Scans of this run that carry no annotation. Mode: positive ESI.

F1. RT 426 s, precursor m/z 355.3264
77.0064; 5
93.0372; 4
95.0174; 12
111.1176; 4
117.0733; 8
131.0869; 6
135.0841; 5
147.0860; 11
167.1728; 5
173.1376; 5
313.2916; 29
314.2900; 4
331.3026; 100
332.3028; 29
333.3080; 6
340.2543; 4
349.3063; 7
353.2773; 7

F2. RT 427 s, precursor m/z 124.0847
123.0920; 5
124.0366; 26
124.0865; 100
124.2218; 1

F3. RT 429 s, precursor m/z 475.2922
152.0691; 16
168.0426; 14
251.0438; 73
252.0482; 38
307.1036; 57
308.1086; 23
331.0813; 13
356.9906; 17
363.1704; 66
364.1752; 32
365.1767; 20
411.2530; 23
419.2317; 56
420.2412; 32
421.2411; 20
457.3113; 13
473.4383; 17
475.2952; 100

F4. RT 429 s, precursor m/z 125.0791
84.9595; 31
125.0808; 100

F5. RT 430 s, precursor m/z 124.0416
107.0564; 49
116.9737; 100

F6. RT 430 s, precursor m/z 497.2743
110.0001; 12
130.0624; 10
168.0387; 100
182.0165; 9
192.0559; 8
211.0156; 8
233.1826; 9
242.1731; 7
243.0377; 10
283.1713; 19
284.1739; 9
335.1153; 10
354.2704; 10
441.2158; 15
457.0002; 10
479.3741; 7
495.2305; 7
497.2750; 58

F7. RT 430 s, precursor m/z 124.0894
123.0924; 11
124.0398; 17
124.0869; 100
124.1198; 3
124.1661; 3

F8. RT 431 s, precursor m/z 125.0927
124.0362; 6
124.0878; 100
125.0305; 43
125.0805; 63

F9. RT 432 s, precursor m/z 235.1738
86.0971; 25
200.1549; 3
218.1245; 6
220.1255; 7
235.1773; 100

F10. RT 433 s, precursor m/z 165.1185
124.0863; 60
141.0627; 27
148.0902; 100

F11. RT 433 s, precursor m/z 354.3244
77.0038; 5
85.1037; 7
99.0596; 6
101.0414; 4
111.0637; 6
111.1113; 5
113.0791; 5
117.0761; 5
131.0901; 4
147.0815; 4
149.0969; 4
167.1760; 4
271.2499; 5
313.2893; 24
331.3020; 100
332.2997; 33
349.3111; 10
352.2042; 5

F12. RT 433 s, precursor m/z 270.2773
269.1268; 15
269.1744; 14
269.2588; 11
270.2793; 100
270.3134; 17

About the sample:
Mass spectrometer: maXis
Run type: blank
Dataset: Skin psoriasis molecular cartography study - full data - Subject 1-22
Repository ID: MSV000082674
